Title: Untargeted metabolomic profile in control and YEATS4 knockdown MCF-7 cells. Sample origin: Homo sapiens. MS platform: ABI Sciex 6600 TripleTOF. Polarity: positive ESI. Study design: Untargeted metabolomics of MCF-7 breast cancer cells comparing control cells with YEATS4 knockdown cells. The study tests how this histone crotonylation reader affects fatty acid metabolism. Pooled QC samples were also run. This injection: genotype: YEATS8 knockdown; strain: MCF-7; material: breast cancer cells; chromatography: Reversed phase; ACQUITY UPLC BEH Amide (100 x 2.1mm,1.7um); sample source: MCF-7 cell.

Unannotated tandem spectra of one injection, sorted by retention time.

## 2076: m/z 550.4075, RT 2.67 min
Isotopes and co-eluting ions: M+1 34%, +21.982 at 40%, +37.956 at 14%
60.082   2
86.098   9
104.110   68
125.007   2
164.014   1
166.065   1
184.076   79
226.856   1
258.116   3
318.058   1
324.321   1
354.998   1
367.337   2
372.087   1
410.136   1
414.071   1
451.108   1
473.332   1
507.265   2
508.393   3
532.404   17
544.624   1
550.408   100

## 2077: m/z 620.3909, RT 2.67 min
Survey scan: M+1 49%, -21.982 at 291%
104.109   75
146.980   7
170.991   3
172.991   3
174.133   3
175.073   3
184.078   25
188.839   3
189.090   3
191.004   3
195.074   3
223.280   3
229.056   3
231.864   3
235.775   3
245.956   3
256.059   3
260.937   3
262.065   7
336.999   7
497.745   7
532.378   10
550.398   46
561.325   72
561.815   7
603.427   7
615.407   7
620.396   100

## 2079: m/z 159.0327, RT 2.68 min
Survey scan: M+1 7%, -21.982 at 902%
45.047   29
47.978   33
49.046   29
49.911   33
51.955   33
52.907   29
57.025   33
76.024   33
76.932   67
77.043   67
84.881   33
87.930   33
88.925   33
95.064   67
104.060   33
107.996   33
111.957   29
112.965   29
114.055   29
115.061   67
115.848   29
117.008   33
127.985   33
130.076   67
131.070   33
132.087   100
133.982   33
159.037   33

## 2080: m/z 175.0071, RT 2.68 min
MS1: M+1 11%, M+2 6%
40.923   12
43.003   10
43.926   10
46.000   10
47.067   10
51.071   10
52.913   12
54.023   10
57.000   12
60.049   12
70.069   23
77.044   12
103.055   35
104.051   23
105.031   12
117.064   12
118.064   12
124.828   10
125.054   10
126.016   12
130.063   79
132.049   100
132.170   10
144.141   12
157.072   12
158.058   12
159.118   12
167.217   12

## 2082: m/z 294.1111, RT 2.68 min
57.036   1
119.037   2
136.066   100

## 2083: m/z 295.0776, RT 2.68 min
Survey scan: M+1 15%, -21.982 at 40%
136.064   2
159.033   100

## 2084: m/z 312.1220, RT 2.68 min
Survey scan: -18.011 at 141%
45.032   1
57.036   1
69.036   1
87.033   1
97.028   1
101.898   1
107.053   1
109.054   1
113.042   1
136.066   100
137.070   3
141.039   3
149.025   1
155.076   1
158.139   1
159.031   30
165.957   3
174.999   1
176.006   4
200.059   1
202.056   1
203.112   1
204.073   1
205.082   1
205.777   1
207.154   1
226.972   1
260.060   1

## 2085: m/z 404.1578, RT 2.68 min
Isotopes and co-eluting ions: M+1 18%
136.066   100
268.114   18

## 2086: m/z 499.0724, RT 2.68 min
136.066   100
268.114   25

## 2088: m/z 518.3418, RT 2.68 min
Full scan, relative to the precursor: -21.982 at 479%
71.072   3
83.084   3
86.100   11
95.086   3
104.107   8
106.945   3
114.065   3
125.001   3
136.069   11
146.983   50
155.174   3
159.030   6
177.171   3
181.021   3
184.078   47
216.896   3
240.106   6
244.288   3
268.121   8
293.972   3
313.281   38
367.329   6
372.085   6
373.710   6
459.264   100
508.402   18
516.741   6
518.346   66

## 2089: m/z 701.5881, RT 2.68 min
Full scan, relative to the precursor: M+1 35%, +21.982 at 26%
71.073   1
86.101   1
124.999   1
146.988   1
184.080   100
268.117   1
300.865   1
313.278   1
386.771   1
457.209   1
459.267   3
518.350   2
683.592   2
701.589   19

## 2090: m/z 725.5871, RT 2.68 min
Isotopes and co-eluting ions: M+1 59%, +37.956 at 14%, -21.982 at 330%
74.920   4
86.098   9
156.977   4
172.107   4
184.082   50
203.208   4
209.808   4
236.213   4
247.751   4
268.045   4
269.903   4
339.825   4
346.997   4
349.002   4
390.278   4
397.000   4
421.828   4
430.158   4
443.804   4
457.915   4
459.315   4
467.200   4
478.698   4
495.149   4
542.513   13
666.511   41
701.589   24
725.592   100
